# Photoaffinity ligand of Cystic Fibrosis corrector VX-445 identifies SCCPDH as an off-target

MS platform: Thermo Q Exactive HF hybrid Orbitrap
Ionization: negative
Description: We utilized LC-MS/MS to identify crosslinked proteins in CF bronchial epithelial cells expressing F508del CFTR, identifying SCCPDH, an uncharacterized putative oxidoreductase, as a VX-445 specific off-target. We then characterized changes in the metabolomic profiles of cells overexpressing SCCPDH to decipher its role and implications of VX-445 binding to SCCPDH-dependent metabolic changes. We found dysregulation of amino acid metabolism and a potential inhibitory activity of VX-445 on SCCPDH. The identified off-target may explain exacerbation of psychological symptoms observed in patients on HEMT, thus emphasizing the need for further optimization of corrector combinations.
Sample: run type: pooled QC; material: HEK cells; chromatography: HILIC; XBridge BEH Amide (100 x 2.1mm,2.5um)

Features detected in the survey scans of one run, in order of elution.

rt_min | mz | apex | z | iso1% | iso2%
21.53 | 78.959 | 6.9e4 | - | - | -
21.54 | 132.867 | 1.1e5 | - | - | -
21.54 | 116.928 | 6.7e4 | - | - | -
21.54 | 90.010 | 5.7e4 | - | - | -
21.54 | 109.040 | 4.6e4 | - | - | -
21.57 | 104.025 | 4.5e4 | - | - | -
21.58 | 89.024 | 1.6e5 | - | - | -
21.58 | 116.928 | 6.9e4 | - | - | -
21.60 | 134.047 | 5.6e4 | - | - | -
21.61 | 89.024 | 1.7e5 | - | - | -
21.61 | 91.030 | 3.5e4 | - | - | -
21.62 | 116.928 | 7.3e4 | - | - | -
21.64 | 89.024 | 1.6e5 | - | - | -
21.67 | 89.024 | 1.7e5 | - | - | -
21.67 | 116.928 | 6.9e4 | - | - | -
21.69 | 132.867 | 1.1e5 | - | - | -
21.71 | 116.928 | 7.3e4 | - | - | -
21.73 | 89.024 | 1.6e5 | - | - | -
21.74 | 116.928 | 7.4e4 | - | - | -
21.77 | 91.030 | 3.2e4 | - | - | -
21.77 | 134.047 | 5.5e4 | - | - | -
21.79 | 89.024 | 1.6e5 | - | - | -
21.81 | 134.047 | 5.3e4 | - | - | -
21.82 | 132.867 | 1.1e5 | - | - | -
21.82 | 89.024 | 1.6e5 | - | - | -
21.85 | 106.041 | 7.8e4 | - | - | -
21.86 | 90.010 | 5.6e4 | - | - | -
21.88 | 164.957 | 4.4e4 | - | - | -
21.89 | 134.046 | 5.4e4 | - | - | -
21.91 | 132.867 | 1.0e5 | - | - | -
21.92 | 89.024 | 1.6e5 | - | - | -
21.93 | 132.867 | 1.1e5 | - | - | -
21.94 | 90.010 | 5.4e4 | - | - | -
21.94 | 89.024 | 1.6e5 | - | - | -
21.94 | 132.867 | 1.1e5 | - | - | -
21.95 | 116.928 | 7.4e4 | - | - | -
21.95 | 91.030 | 3.3e4 | - | - | -
21.95 | 90.010 | 5.4e4 | - | - | -
21.96 | 134.047 | 5.9e4 | - | - | -
21.98 | 116.928 | 7.0e4 | - | - | -
22.01 | 89.024 | 1.6e5 | - | - | -
22.02 | 116.928 | 7.3e4 | - | - | -
22.03 | 91.030 | 3.3e4 | - | - | -
22.03 | 78.959 | 6.9e4 | - | - | -
22.09 | 132.867 | 1.1e5 | - | - | -
22.09 | 134.047 | 5.7e4 | - | - | -
22.10 | 91.030 | 3.2e4 | - | - | -
22.11 | 132.867 | 1.1e5 | - | - | -
22.11 | 89.024 | 1.6e5 | - | - | -
22.14 | 90.010 | 5.4e4 | - | - | -
22.15 | 89.024 | 1.6e5 | - | - | -
22.20 | 89.024 | 1.6e5 | - | - | -
22.21 | 89.025 | 1.5e5 | - | - | -
22.21 | 132.867 | 1.2e5 | - | - | -
22.23 | 89.024 | 1.6e5 | - | - | -
22.25 | 116.928 | 6.9e4 | - | - | -
22.29 | 116.928 | 6.9e4 | - | - | -
22.30 | 254.927 | 2.4e4 | - | - | -
22.31 | 154.928 | 1.8e4 | - | - | -
22.31 | 89.024 | 1.7e5 | - | - | -
22.33 | 106.041 | 1.5e5 | - | - | -
22.33 | 109.040 | 4.4e4 | - | - | -
22.33 | 83.025 | 4.3e4 | - | - | -
22.33 | 91.030 | 3.5e4 | - | - | -
22.36 | 134.047 | 5.7e4 | - | - | -
22.37 | 91.030 | 3.1e4 | - | - | -
22.40 | 116.928 | 7.1e4 | - | - | -
22.42 | 91.030 | 3.3e4 | - | - | -
22.43 | 90.010 | 5.3e4 | - | - | -
22.44 | 132.867 | 1.1e5 | - | - | -
22.45 | 96.970 | 1.7e5 | - | - | -
22.49 | 134.047 | 5.5e4 | - | - | -
22.54 | 89.024 | 1.7e5 | - | - | -
22.55 | 78.959 | 6.7e4 | - | - | -
22.56 | 116.928 | 7.4e4 | - | - | -
22.56 | 134.047 | 5.2e4 | - | - | -
22.56 | 89.024 | 1.6e5 | - | - | -
22.57 | 181.947 | 1.9e4 | - | - | -
22.58 | 116.928 | 7.2e4 | - | - | -
22.60 | 96.970 | 1.7e5 | - | - | -
22.63 | 91.030 | 3.4e4 | - | - | -
22.64 | 96.970 | 1.7e5 | - | - | -
22.64 | 89.024 | 1.6e5 | - | - | -
22.65 | 132.867 | 1.1e5 | - | - | -
22.65 | 116.928 | 6.8e4 | - | - | -
22.65 | 134.047 | 5.4e4 | - | - | -
22.71 | 134.047 | 5.8e4 | - | - | -
22.74 | 96.970 | 1.7e5 | - | - | -
22.77 | 89.024 | 1.7e5 | - | - | -
22.79 | 96.970 | 1.6e5 | - | - | -
22.80 | 89.024 | 1.5e5 | - | - | -
22.81 | 116.928 | 7.1e4 | - | - | -
22.83 | 89.024 | 1.7e5 | - | - | -
22.83 | 132.867 | 1.1e5 | - | - | -
22.83 | 91.030 | 3.1e4 | - | - | -
22.85 | 132.867 | 1.1e5 | - | - | -
22.87 | 89.024 | 1.6e5 | - | - | -
22.87 | 90.010 | 5.4e4 | - | - | -
22.88 | 96.970 | 1.6e5 | - | - | -
22.88 | 132.867 | 1.1e5 | - | - | -
22.88 | 116.928 | 7.0e4 | - | - | -
22.89 | 89.024 | 1.6e5 | - | - | -
22.91 | 116.928 | 6.9e4 | - | - | -
22.92 | 96.970 | 1.7e5 | - | - | -
22.92 | 89.025 | 1.5e5 | - | - | -
22.95 | 107.025 | 5.3e4 | - | - | -
22.99 | 96.970 | 1.6e5 | - | - | -
23.00 | 132.867 | 1.1e5 | - | - | -
23.02 | 89.024 | 1.5e5 | - | - | -
23.03 | 106.041 | 1.1e5 | - | - | -
23.07 | 96.970 | 1.6e5 | - | - | -
23.12 | 116.928 | 7.4e4 | - | - | -
23.17 | 134.047 | 5.7e4 | - | - | -
23.21 | 96.970 | 1.5e5 | - | - | -
23.22 | 132.867 | 1.1e5 | - | - | -
23.24 | 96.970 | 1.5e5 | - | - | -
23.25 | 116.928 | 7.7e4 | - | - | -
23.26 | 106.041 | 1.2e5 | - | - | -
23.29 | 89.025 | 1.5e5 | - | - | -
23.30 | 89.025 | 1.6e5 | - | - | -
23.33 | 96.970 | 1.6e5 | - | - | -
23.40 | 96.970 | 1.5e5 | - | - | -
23.40 | 132.867 | 1.1e5 | - | - | -
23.40 | 91.030 | 2.8e4 | - | - | -
23.41 | 89.024 | 1.6e5 | - | - | -
23.47 | 132.867 | 1.0e5 | - | - | -
23.49 | 106.041 | 9.1e4 | - | - | -
23.49 | 89.024 | 1.5e5 | - | - | -
23.52 | 96.970 | 1.5e5 | - | - | -
23.55 | 106.040 | 1.2e5 | - | - | -
23.56 | 106.041 | 1.2e5 | - | - | -
23.57 | 132.867 | 1.1e5 | - | - | -
23.64 | 132.867 | 1.1e5 | - | - | -
23.66 | 89.024 | 1.6e5 | - | - | -
23.66 | 96.970 | 1.5e5 | - | - | -
23.74 | 96.970 | 1.4e5 | - | - | -
23.74 | 89.024 | 1.5e5 | - | - | -
23.79 | 106.041 | 1.3e5 | - | - | -
23.84 | 96.970 | 1.4e5 | - | - | -
23.84 | 89.024 | 1.5e5 | - | - | -
23.88 | 132.867 | 1.0e5 | - | - | -
23.88 | 89.024 | 1.5e5 | - | - | -
23.96 | 89.024 | 1.5e5 | - | - | -
23.98 | 89.024 | 1.5e5 | - | - | -
24.01 | 96.970 | 1.3e5 | - | - | -
24.02 | 96.970 | 1.4e5 | - | - | -
24.09 | 116.928 | 7.8e4 | - | - | -
24.10 | 106.041 | 9.2e4 | - | - | -
24.11 | 96.970 | 1.5e5 | - | - | -
24.15 | 96.969 | 1.3e5 | - | - | -
24.19 | 116.928 | 7.0e4 | - | - | -
24.19 | 89.024 | 1.5e5 | - | - | -
24.19 | 96.970 | 1.4e5 | - | - | -
24.21 | 106.041 | 1.1e5 | - | - | -
24.22 | 96.970 | 1.3e5 | - | - | -
24.24 | 96.970 | 1.3e5 | - | - | -
24.28 | 96.970 | 1.3e5 | - | - | -
24.29 | 132.867 | 9.7e4 | - | - | -
24.31 | 89.024 | 1.5e5 | - | - | -
24.33 | 106.041 | 1.0e5 | - | - | -
24.36 | 116.928 | 7.4e4 | - | - | -
24.37 | 132.867 | 9.4e4 | - | - | -
24.38 | 89.024 | 1.5e5 | - | - | -
24.44 | 89.024 | 1.5e5 | - | - | -
24.46 | 96.970 | 1.2e5 | - | - | -
24.48 | 132.867 | 1.1e5 | - | - | -
24.48 | 106.041 | 1.2e5 | - | - | -
24.50 | 96.970 | 1.3e5 | - | - | -
24.50 | 106.041 | 1.3e5 | - | - | -
24.59 | 96.970 | 1.3e5 | - | - | -
24.59 | 96.970 | 1.2e5 | - | - | -
24.62 | 106.041 | 1.7e5 | - | - | -
24.63 | 89.024 | 1.5e5 | - | - | -
24.67 | 96.970 | 1.2e5 | - | - | -
24.73 | 96.970 | 1.2e5 | - | - | -
24.81 | 89.024 | 1.5e5 | - | - | -
24.85 | 132.867 | 9.8e4 | - | - | -
24.88 | 96.970 | 1.2e5 | - | - | -
24.91 | 106.041 | 1.1e5 | - | - | -
24.94 | 89.024 | 1.4e5 | - | - | -
24.97 | 96.970 | 1.2e5 | - | - | -
25.00 | 132.867 | 9.7e4 | - | - | -
25.00 | 89.024 | 1.6e5 | - | - | -
25.04 | 106.041 | 1.3e5 | - | - | -
25.08 | 96.970 | 1.2e5 | - | - | -
25.12 | 106.041 | 1.2e5 | - | - | -
25.13 | 132.867 | 9.2e4 | - | - | -
25.17 | 96.970 | 1.1e5 | - | - | -
25.25 | 89.024 | 1.5e5 | - | - | -
25.36 | 89.024 | 1.5e5 | - | - | -
25.36 | 96.970 | 1.1e5 | - | - | -
25.39 | 89.024 | 1.4e5 | - | - | -
25.40 | 106.041 | 1.6e5 | 1 | 6 | -
25.43 | 89.024 | 1.4e5 | - | - | -
25.44 | 106.041 | 1.3e5 | - | - | -
25.49 | 89.024 | 1.5e5 | - | - | -
25.54 | 96.970 | 1.0e5 | - | - | -
25.59 | 106.041 | 1.7e5 | 1 | 5 | -
25.62 | 89.024 | 1.5e5 | - | - | -
25.70 | 96.970 | 1.0e5 | - | - | -
25.70 | 89.024 | 1.5e5 | - | - | -
25.71 | 106.041 | 1.2e5 | - | - | -
25.82 | 89.024 | 1.5e5 | - | - | -
25.85 | 89.024 | 1.5e5 | - | - | -
26.33 | 106.041 | 1.6e5 | - | - | -
26.97 | 106.041 | 1.6e5 | 1 | 6 | -
27.02 | 106.041 | 1.3e5 | - | - | -
27.51 | 107.036 | 1.8e4 | - | - | -
27.60 | 106.041 | 1.2e5 | - | - | -
27.85 | 106.041 | 1.7e5 | - | - | -
27.93 | 107.036 | 2.2e4 | - | - | -
28.05 | 106.041 | 1.4e5 | - | - | -
28.48 | 106.041 | 1.5e5 | 1 | 5 | -
28.53 | 134.894 | 2.0e4 | - | - | -
28.59 | 106.041 | 1.5e5 | - | - | -
28.67 | 106.041 | 1.6e5 | - | - | -
28.77 | 106.041 | 1.4e5 | - | - | -
28.83 | 83.025 | 4.0e4 | - | - | -
28.83 | 92.025 | 1.7e4 | - | - | -
29.10 | 83.025 | 4.0e4 | - | - | -
29.24 | 106.041 | 9.0e4 | - | - | -
29.43 | 107.036 | 1.7e4 | - | - | -
29.56 | 83.025 | 3.1e4 | - | - | -
29.61 | 107.036 | 1.7e4 | - | - | -
29.69 | 106.041 | 1.4e5 | - | - | -
29.87 | 106.041 | 1.5e5 | - | - | -
